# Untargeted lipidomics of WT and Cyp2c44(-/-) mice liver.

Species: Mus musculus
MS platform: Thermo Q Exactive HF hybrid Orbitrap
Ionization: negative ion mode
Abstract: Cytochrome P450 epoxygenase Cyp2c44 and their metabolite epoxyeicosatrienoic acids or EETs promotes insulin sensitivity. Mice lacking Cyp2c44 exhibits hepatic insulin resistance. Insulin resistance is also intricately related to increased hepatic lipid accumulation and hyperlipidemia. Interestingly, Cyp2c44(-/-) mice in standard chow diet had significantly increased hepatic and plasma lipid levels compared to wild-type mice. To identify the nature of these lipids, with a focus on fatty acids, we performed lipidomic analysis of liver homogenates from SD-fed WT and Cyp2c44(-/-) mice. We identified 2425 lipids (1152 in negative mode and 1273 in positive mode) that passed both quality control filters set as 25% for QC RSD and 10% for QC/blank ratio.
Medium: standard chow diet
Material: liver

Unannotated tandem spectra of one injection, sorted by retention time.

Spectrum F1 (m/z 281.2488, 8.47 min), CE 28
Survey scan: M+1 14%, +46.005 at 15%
#Mass	RelativeIntensity
206.7698	6
281.2490	999

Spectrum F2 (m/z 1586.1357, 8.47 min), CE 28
#Mass	RelativeIntensity
168.0432	34
224.0704	21
255.2330	214
256.2364	19
279.2332	999
280.2367	54
281.2487	267
300.9487	15
303.2336	29
480.3099	20
506.3267	15
742.5402	286
743.5472	44
767.5496	20
768.5551	297
769.5538	22
802.5617	258
803.5630	42
827.5633	20
828.5769	282
829.5718	28
1526.1293	15

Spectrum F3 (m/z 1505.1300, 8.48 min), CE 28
#Mass	RelativeIntensity
106.2665	22
111.2381	20
168.0433	574
169.0471	35
244.3532	21
255.2351	91
279.2327	204
280.2377	47
300.9680	84
620.1376	27
671.5267	20
687.5450	999
688.5485	786
689.5497	22
742.5384	52
743.5415	50
747.5663	314
748.5724	257
802.5560	45
803.5713	51
1001.8246	22

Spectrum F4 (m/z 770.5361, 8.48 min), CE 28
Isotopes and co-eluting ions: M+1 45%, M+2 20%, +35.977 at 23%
#Mass	RelativeIntensity
57.9387	101
83.9615	112
121.0868	117
152.9960	194
255.2329	691
272.2518	104
279.2335	474
280.2374	424
281.2493	999
282.2531	296
283.2599	98
300.9403	358
300.9850	471
391.2201	106

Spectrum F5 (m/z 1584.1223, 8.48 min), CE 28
#Mass	RelativeIntensity
143.5176	97
168.0428	93
217.2703	133
255.2331	792
256.2355	111
279.2324	999
293.8481	95
303.2333	648
367.4534	100
515.2409	100
742.5400	603
762.5084	140
763.5095	258
764.5008	102
766.5405	767
802.5667	640
826.5639	589

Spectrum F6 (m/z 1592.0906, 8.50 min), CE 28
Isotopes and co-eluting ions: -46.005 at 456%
#Mass	RelativeIntensity
152.9961	384
268.0676	11
283.2650	952
284.2686	38
300.9731	74
311.2958	10
327.2352	66
356.7930	10
419.2569	172
437.2690	89
463.2213	12
597.5356	10
747.5002	95
751.9842	10
834.3419	17
834.5301	999
835.5331	82
1592.1078	11

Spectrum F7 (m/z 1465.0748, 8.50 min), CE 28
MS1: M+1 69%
#Mass	RelativeIntensity
140.0130	35
143.9766	22
196.0383	32
217.2617	34
229.1952	31
255.2328	420
283.2434	109
300.9712	31
327.2337	213
452.2763	61
762.3509	32
762.5092	999
763.5092	105
836.9451	28
1016.7100	30
1465.0828	207

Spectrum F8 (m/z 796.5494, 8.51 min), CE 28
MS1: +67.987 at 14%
#Mass	RelativeIntensity
58.9987	47
78.9587	180
152.9956	354
194.0223	52
211.9025	43
259.2399	52
269.2493	253
279.2334	701
280.2358	104
281.2487	42
283.2646	999
284.2673	49
300.9513	322
300.9935	82
302.6795	47
303.2340	239
304.2361	61
347.3568	46
419.2548	95
796.5502	632

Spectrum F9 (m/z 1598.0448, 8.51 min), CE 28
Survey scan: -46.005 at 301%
#Mass	RelativeIntensity
152.9961	480
186.2666	71
212.9012	331
274.7928	58
279.2346	81
281.2481	58
283.2651	999
284.2673	215
300.9503	130
300.9847	65
327.2321	104
419.2573	125
426.4729	57
834.5312	595
835.5359	587
867.9986	65

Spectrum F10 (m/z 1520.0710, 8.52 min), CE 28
#Mass	RelativeIntensity
140.0121	39
196.0382	34
229.1965	25
255.2332	461
256.2361	14
283.2435	129
327.2336	218
328.2366	10
452.2786	51
762.5090	999
763.5114	86
1520.0756	34

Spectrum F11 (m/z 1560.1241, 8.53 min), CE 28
#Mass	RelativeIntensity
168.0431	35
224.0692	23
255.2331	387
256.2363	82
279.2332	999
280.2366	253
300.9539	16
480.3098	30
481.3146	11
742.5404	380
743.5440	312
743.6972	12
802.5612	320
803.5651	307
804.5674	16
1501.1047	16

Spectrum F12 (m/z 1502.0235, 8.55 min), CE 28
#Mass	RelativeIntensity
140.0119	86
196.0383	77
222.3459	14
229.1951	20
234.5036	16
255.2332	788
256.2358	31
259.2425	50
283.2434	113
300.9638	64
303.2336	499
304.2373	20
327.2331	210
452.2813	67
642.7872	18
738.5089	749
739.5117	68
762.3486	29
762.5089	999
762.6287	15
762.6728	24
763.5117	94

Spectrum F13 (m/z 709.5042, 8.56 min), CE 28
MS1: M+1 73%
#Mass	RelativeIntensity
81.0600	445
217.2540	999
269.3055	479
300.9608	578
333.3171	465
403.2311	480
420.2166	532
618.6258	485

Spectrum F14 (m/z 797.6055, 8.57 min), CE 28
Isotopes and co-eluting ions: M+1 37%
#Mass	RelativeIntensity
78.9585	26
152.9954	10
168.0437	35
224.0688	24
241.2175	350
242.2207	16
287.2878	16
288.2930	999
289.2963	57
300.9482	17
300.9896	11
466.2959	22
737.5837	368
738.5888	59
797.6095	64

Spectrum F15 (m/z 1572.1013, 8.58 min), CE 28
#Mass	RelativeIntensity
140.0120	37
196.0384	38
205.1962	13
255.2331	431
256.2365	18
259.2429	55
303.2336	564
304.2371	28
452.2783	42
738.5090	999
739.5123	94
764.5253	10
788.5237	19
1572.1075	52

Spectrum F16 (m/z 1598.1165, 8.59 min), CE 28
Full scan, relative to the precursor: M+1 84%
#Mass	RelativeIntensity
140.0121	42
196.0382	28
205.1964	12
255.2330	67
256.2367	11
259.2432	52
281.2490	383
282.2527	15
283.2643	11
303.2336	485
304.2368	22
327.2336	13
329.2498	38
478.2939	33
738.5048	25
762.5104	28
763.5130	51
764.5245	999
765.5275	101
1598.1146	50

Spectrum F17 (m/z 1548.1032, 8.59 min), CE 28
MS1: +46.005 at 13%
#Mass	RelativeIntensity
140.0122	41
196.0382	43
253.2176	35
255.2332	424
256.2366	94
259.2416	15
279.2333	999
280.2366	290
281.2484	102
282.2520	28
283.2639	18
303.2334	106
304.2379	32
452.2794	27
714.5084	428
715.5117	336
716.5182	20
738.5074	27
739.5112	19
764.5248	112
765.5258	106
810.5283	13

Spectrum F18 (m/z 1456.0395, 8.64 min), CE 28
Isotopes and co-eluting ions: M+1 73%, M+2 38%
#Mass	RelativeIntensity
140.0121	38
196.0378	24
255.2331	191
256.2366	13
279.2332	999
280.2369	51
281.2491	214
300.9482	11
305.2476	18
452.2786	16
478.2957	13
714.5085	411
715.5128	47
739.5135	10
740.5245	490
741.5275	52

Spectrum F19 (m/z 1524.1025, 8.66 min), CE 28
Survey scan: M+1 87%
#Mass	RelativeIntensity
140.0120	35
196.0383	25
255.2333	372
256.2365	14
279.2334	999
280.2368	44
305.2500	11
452.2782	29
714.5089	753
715.5109	60
740.5259	14
764.5239	18
1524.1024	54

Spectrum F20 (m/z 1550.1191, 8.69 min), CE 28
#Mass	RelativeIntensity
140.0122	98
196.0391	78
255.2330	444
256.2367	114
277.2179	83
279.2330	247
280.2374	70
281.2491	129
282.2517	41
283.2669	362
284.2705	84
305.2082	32
305.2492	999
306.2526	295
327.2336	170
328.2369	47
452.2761	40
740.5244	975
741.5281	846
742.5278	44
790.5404	471
791.5428	454

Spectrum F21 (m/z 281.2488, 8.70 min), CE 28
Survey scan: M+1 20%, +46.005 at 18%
#Mass	RelativeIntensity
70.9042	5
281.2491	999

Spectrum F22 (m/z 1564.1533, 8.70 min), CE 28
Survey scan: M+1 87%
#Mass	RelativeIntensity
168.0433	28
224.0696	23
255.2332	383
256.2355	12
281.2490	999
282.2519	40
480.3096	37
744.5561	504
745.5624	45
752.5279	11
753.5275	18
804.5773	487
805.5792	46
1504.1359	11

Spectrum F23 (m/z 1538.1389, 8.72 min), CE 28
#Mass	RelativeIntensity
168.0430	35
224.0696	25
255.2332	999
256.2356	36
281.2490	619
282.2519	28
300.9767	15
480.3069	46
718.5406	267
719.5433	23
744.5562	290
745.5667	27
778.5612	273
779.5645	21
804.5773	290
805.5792	30
1478.0989	10

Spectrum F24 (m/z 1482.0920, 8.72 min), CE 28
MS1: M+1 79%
#Mass	RelativeIntensity
140.0116	32
179.0339	13
196.0371	30
239.2381	20
259.2433	63
285.2236	15
300.9497	81
300.9913	22
303.2336	698
304.2358	27
409.5010	12
418.2732	55
436.2834	135
437.2900	14
441.0812	12
569.7325	11
594.1904	13
714.7090	14
722.5140	999
723.5167	99
748.5253	60
1482.0896	35

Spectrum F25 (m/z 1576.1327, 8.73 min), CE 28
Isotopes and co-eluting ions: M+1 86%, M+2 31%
#Mass	RelativeIntensity
140.0119	41
196.0382	42
229.1956	14
283.2680	394
284.2681	17
309.2816	45
327.2335	207
327.2774	10
328.2370	16
462.2967	10
480.3084	39
790.5408	999
791.5441	126
816.5573	112
817.5634	12
1576.1400	42

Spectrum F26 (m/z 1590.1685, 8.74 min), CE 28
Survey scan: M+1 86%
#Mass	RelativeIntensity
168.0433	59
224.0689	48
255.2332	391
256.2371	16
279.2332	830
280.2372	26
281.2489	999
282.2515	37
283.2645	320
300.9845	16
307.2648	97
480.3095	32
508.3419	27
744.5556	422
745.5570	29
770.5717	480
771.5730	41
804.5768	429
805.5824	40
830.5927	485
831.5924	46
1530.1670	20

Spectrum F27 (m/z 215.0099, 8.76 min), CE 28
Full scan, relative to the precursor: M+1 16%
#Mass	RelativeIntensity
50.0227	9
59.0138	12
153.1286	16
171.1027	28
197.1185	24
215.0101	999

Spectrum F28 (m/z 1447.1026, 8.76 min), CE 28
#Mass	RelativeIntensity
146.0071	189
201.0174	247
279.2327	254
300.9593	999
742.1476	268

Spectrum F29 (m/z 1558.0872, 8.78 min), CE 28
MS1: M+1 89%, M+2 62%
#Mass	RelativeIntensity
140.0120	62
196.0379	56
229.1962	20
259.2425	46
279.2337	10
283.2663	704
284.2715	29
300.9388	13
300.9810	33
303.2337	438
304.2378	33
327.2339	176
462.3011	15
480.3103	61
766.5406	761
767.5410	75
790.5405	999
791.5430	93

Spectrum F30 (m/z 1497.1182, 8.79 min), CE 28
#Mass	RelativeIntensity
140.0120	45
196.0384	58
205.1964	18
217.2374	13
217.2594	12
259.2428	92
279.2336	78
280.2377	12
283.2646	668
284.2681	31
300.9613	12
303.1914	12
303.2336	939
304.2371	42
480.3094	76
715.5765	16
728.5289	17
729.5407	16
766.5404	999
767.5428	127
770.5720	29
830.5992	20

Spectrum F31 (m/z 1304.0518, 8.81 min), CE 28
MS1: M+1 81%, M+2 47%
#Mass	RelativeIntensity
140.0120	46
141.0284	15
196.0379	26
205.1956	23
217.2498	34
225.7630	15
259.2428	79
283.2305	24
283.2648	462
284.2678	25
300.9547	20
303.2336	628
303.2733	25
304.2369	44
350.4180	15
479.1272	19
480.3109	47
581.9777	15
766.5400	999
767.5439	130
929.4598	17

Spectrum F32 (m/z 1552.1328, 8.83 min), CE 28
#Mass	RelativeIntensity
140.0118	44
196.0375	32
259.2437	42
279.2321	20
283.2648	403
284.2683	21
300.9685	33
303.2336	573
304.2367	26
480.3083	39
742.5425	12
766.5405	999
767.5427	103
774.5396	15
775.5499	30
776.5573	15
1552.1317	56

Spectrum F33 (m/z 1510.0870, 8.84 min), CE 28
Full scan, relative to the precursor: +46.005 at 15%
#Mass	RelativeIntensity
140.0120	63
196.0382	53
205.1959	10
255.2327	18
259.2430	57
279.2333	741
280.2370	32
281.2491	109
283.2645	697
284.2685	30
300.9716	12
303.2336	546
304.2368	25
307.2652	34
480.3100	58
742.5402	695
743.5434	65
766.5403	999
767.5436	90

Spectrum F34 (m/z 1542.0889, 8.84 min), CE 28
#Mass	RelativeIntensity
140.0122	82
196.0382	82
205.1955	21
259.2442	58
267.2681	17
279.2333	304
281.2506	48
283.2670	514
284.2693	68
303.2338	612
304.2369	81
307.2640	21
327.2337	205
446.3008	45
464.3153	132
480.3096	48
742.5399	202
766.5405	924
767.5432	254
768.5461	113
774.5460	999
775.5474	133

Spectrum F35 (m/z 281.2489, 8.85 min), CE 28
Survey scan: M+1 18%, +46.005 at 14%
#Mass	RelativeIntensity
281.1507	6
281.1782	6
281.2490	999
281.3212	8

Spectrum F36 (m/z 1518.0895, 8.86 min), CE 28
#Mass	RelativeIntensity
140.0124	69
196.0379	73
255.2334	35
279.2332	999
280.2370	162
281.2489	86
283.2678	391
284.2688	74
300.9572	30
303.2340	71
327.2333	222
331.2648	90
446.3035	46
464.3158	141
480.3111	37
742.5402	719
743.5430	244
744.5471	68
750.5457	110
766.5413	143
774.5450	975
775.5474	113

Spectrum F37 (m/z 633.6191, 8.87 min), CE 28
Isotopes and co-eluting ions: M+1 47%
#Mass	RelativeIntensity
70.4016	28
70.4066	13
300.9719	8
633.6196	999

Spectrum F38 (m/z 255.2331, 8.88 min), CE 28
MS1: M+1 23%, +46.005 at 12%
#Mass	RelativeIntensity
158.9276	7
255.2332	999

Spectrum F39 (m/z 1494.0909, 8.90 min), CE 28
#Mass	RelativeIntensity
140.0121	66
196.0377	49
259.2422	65
267.2704	24
279.2333	873
280.2375	39
281.2486	37
283.2648	363
300.9590	94
303.2338	659
304.2371	41
331.2685	26
446.3036	52
464.3161	122
742.5405	822
742.6938	27
743.5440	108
750.5446	999
751.5485	112
768.5568	20
774.5441	27
776.5622	37

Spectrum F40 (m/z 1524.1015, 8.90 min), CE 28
#Mass	RelativeIntensity
140.0120	92
196.0383	89
259.2432	83
279.2332	902
283.2650	390
284.2677	82
297.2808	386
303.2340	819
304.2372	92
305.2494	126
329.2489	144
464.3158	83
742.5411	764
743.5419	128
750.5433	178
751.5503	127
752.5521	118
770.5630	77
776.5608	101
777.5670	95
778.5757	129
780.5565	999

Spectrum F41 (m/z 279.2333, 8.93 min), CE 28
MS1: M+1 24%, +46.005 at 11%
#Mass	RelativeIntensity
279.1623	7
279.1959	7
279.2334	999
279.3040	5

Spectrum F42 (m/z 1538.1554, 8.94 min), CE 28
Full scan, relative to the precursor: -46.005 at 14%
#Mass	RelativeIntensity
140.0119	41
196.0373	39
255.2327	31
259.2431	81
279.2336	57
281.2496	152
283.2639	22
300.9538	39
303.2336	749
304.2367	29
329.2487	19
331.2621	19
446.3039	52
464.3152	132
700.5386	67
726.5371	22
750.5445	999
751.5504	92
752.5604	24
768.5558	24
776.5623	76
1538.1598	67

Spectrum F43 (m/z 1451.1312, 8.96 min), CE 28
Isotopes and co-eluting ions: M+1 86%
#Mass	RelativeIntensity
217.2389	133
255.2324	99
281.2498	999
283.2662	421
300.9742	116
320.7334	89
334.7346	93
772.5784	466
832.6100	423

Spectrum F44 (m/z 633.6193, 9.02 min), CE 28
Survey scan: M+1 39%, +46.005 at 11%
#Mass	RelativeIntensity
70.4016	26
70.4064	14
300.9536	15
455.1596	5
633.6194	999

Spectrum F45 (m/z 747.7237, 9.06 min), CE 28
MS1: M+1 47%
#Mass	RelativeIntensity
59.0141	574
78.9587	218
83.0801	29
96.9698	34
140.0123	21
168.0432	30
255.2327	122
256.2371	19
281.2485	169
282.2523	175
283.2585	145
284.2667	85
285.2696	33
300.9506	20
378.2400	30
379.2471	22
687.5489	45
688.5453	20
689.6799	33
703.7172	24
729.7057	27
747.7194	999

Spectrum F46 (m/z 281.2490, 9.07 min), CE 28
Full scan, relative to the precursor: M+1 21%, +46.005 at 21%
#Mass	RelativeIntensity
281.1386	7
281.1746	15
281.2490	999

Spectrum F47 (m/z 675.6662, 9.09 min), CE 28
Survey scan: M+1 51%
#Mass	RelativeIntensity
75.0736	29
75.0791	13
168.9120	6
630.5842	7
675.6663	999

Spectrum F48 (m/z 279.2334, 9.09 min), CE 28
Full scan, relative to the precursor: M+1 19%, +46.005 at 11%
#Mass	RelativeIntensity
69.8068	11
279.2335	999

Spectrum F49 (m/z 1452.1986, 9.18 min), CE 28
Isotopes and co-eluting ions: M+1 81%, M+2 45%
#Mass	RelativeIntensity
120.9015	170
270.0933	182
300.9502	999
300.9918	343
474.3106	150
771.6342	205
797.6526	549

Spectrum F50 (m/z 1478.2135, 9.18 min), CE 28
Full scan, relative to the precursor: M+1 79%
#Mass	RelativeIntensity
167.0068	278
168.0439	350
217.2317	481
263.7539	312
300.9539	322
486.5645	305
797.6544	999
857.6732	415
1468.0453	348

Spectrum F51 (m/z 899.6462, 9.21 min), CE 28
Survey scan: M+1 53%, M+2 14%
#Mass	RelativeIntensity
68.9949	298
78.9587	111
96.9698	39
112.9860	999
125.0013	85
168.0440	21
216.2193	18
279.2334	16
281.2487	10
300.9508	11
488.3545	49
700.5627	41
726.5840	30
727.5863	19
771.6395	50
785.6545	17
840.6479	12
899.6535	133

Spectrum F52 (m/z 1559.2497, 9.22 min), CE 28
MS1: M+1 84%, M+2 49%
#Mass	RelativeIntensity
140.0119	36
168.0430	25
173.2484	11
196.0380	26
281.2492	107
283.2646	376
284.2678	15
309.2806	999
310.2844	41
311.2960	100
462.2945	11
480.3075	28
746.5723	18
769.6166	10
770.6295	21
771.6414	82
772.5859	532
773.5916	42
1559.2510	302

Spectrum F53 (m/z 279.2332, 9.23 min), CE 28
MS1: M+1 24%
#Mass	RelativeIntensity
279.2333	999

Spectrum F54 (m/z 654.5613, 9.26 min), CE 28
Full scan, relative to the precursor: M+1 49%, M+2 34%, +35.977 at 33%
#Mass	RelativeIntensity
61.9882	943
130.9821	72
154.8530	72
217.2337	126
344.2630	71
430.0807	63
459.3783	60
473.1544	82
654.5585	999

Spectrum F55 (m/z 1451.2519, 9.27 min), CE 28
#Mass	RelativeIntensity
152.9962	103
168.0431	303
189.0741	82
255.2331	72
279.2330	117
290.1873	72
300.9758	242
771.6389	999
772.6389	123
831.6508	329
1001.4971	79

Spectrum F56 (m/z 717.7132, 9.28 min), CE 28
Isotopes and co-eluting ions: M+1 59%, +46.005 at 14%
#Mass	RelativeIntensity
79.7456	29
79.7516	12
300.9730	7
717.7142	999

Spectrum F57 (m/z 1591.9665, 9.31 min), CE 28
#Mass	RelativeIntensity
134.9854	11
152.9961	599
168.0435	16
171.0063	13
176.8822	34
176.9009	15
229.1951	27
279.2332	671
280.2361	29
283.2398	114
300.9568	14
327.2335	249
328.2356	13
415.2245	45
433.2364	27
463.2263	54
481.2354	24
743.4653	57
785.6512	11
790.5392	45
791.4533	54
1591.9629	999

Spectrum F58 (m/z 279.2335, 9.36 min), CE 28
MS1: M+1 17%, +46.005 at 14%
#Mass	RelativeIntensity
279.2334	999
279.3061	9

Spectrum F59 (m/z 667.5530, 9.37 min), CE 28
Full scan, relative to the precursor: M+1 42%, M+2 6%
#Mass	RelativeIntensity
77.0523	27
94.0002	27
300.9399	54
300.9821	85
321.3166	40
322.3194	36
364.3596	138
365.3625	137
378.3761	48
573.5842	34
591.5926	50
620.6007	187
621.6024	999
621.7202	36
622.6053	73

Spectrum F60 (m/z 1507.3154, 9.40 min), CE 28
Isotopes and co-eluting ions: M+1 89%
#Mass	RelativeIntensity
168.0434	333
799.6711	999
800.6746	103
859.6918	315
860.6948	30

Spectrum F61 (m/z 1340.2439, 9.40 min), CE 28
#Mass	RelativeIntensity
134.9140	29
237.2224	84
263.2377	80
300.9708	102
347.3325	86
348.3322	39
364.3599	70
390.3755	315
391.3770	166
598.5923	45
599.5941	35
616.6030	43
617.5984	37
644.7520	30
646.6141	999
647.6180	900
648.6238	85
692.6193	628
693.6236	624
694.6291	46
718.7239	36
1222.2200	33

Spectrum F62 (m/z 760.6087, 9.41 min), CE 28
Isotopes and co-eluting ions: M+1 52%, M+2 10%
#Mass	RelativeIntensity
68.9949	444
112.9859	999
300.9552	13

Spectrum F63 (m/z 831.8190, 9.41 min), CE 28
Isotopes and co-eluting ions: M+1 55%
#Mass	RelativeIntensity
59.0141	499
78.9587	686
125.1315	23
168.0433	719
176.8288	24
215.1921	25
215.2126	57
261.7462	28
279.2338	169
280.2373	123
281.2498	105
283.2654	81
284.2676	34
300.9608	28
557.7629	25
771.6427	999
772.6450	291
773.7752	52
831.8165	993
